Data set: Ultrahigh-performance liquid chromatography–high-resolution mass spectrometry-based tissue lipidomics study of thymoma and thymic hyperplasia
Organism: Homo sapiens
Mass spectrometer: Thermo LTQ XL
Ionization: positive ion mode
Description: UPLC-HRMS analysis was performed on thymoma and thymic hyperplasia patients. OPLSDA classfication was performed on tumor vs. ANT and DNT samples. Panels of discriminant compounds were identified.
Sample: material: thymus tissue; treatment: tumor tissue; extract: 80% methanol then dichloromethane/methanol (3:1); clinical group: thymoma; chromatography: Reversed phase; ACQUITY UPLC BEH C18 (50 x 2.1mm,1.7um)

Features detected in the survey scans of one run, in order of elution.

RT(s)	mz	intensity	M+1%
311	806.464	1.4e4	-
311	808.601	1.4e4	-
311	835.531	1.1e4	-
312	806.513	2.3e4	-
312	422.762	1.6e4	49
312	806.686	1.2e4	-
313	382.332	2.5e4	-
313	200.143	1.9e4	-
313	238.095	1.3e4	-
313	962.529	1.1e4	-
313	806.666	1.1e4	-
314	360.324	2.6e4	23
314	806.642	1.9e4	64
314	806.496	1.9e4	41
314	834.527	1.8e4	-
314	806.481	1.6e4	-
315	422.303	1.1e5	-
315	678.563	5.3e4	-
315	198.277	2.8e4	-
315	585.564	1.5e4	-
315	201.645	1.5e4	-
316	828.550	3.5e4	54
316	384.336	1.5e4	-
316	756.588	3.2e4	41
316	780.591	2.6e4	-
316	756.519	2.4e4	47
316	738.507	2.3e4	55
316	780.518	1.9e4	54
316	338.331	1.6e4	-
316	283.019	1.5e4	-
316	807.624	1.4e4	-
317	759.564	5.0e4	-
317	778.537	2.2e4	55
317	423.306	1.8e4	-
317	554.514	1.7e4	-
317	148.061	1.5e4	-
317	576.495	1.5e4	48
317	881.515	1.2e4	40
317	803.538	1.1e4	-
318	783.562	3.7e4	-
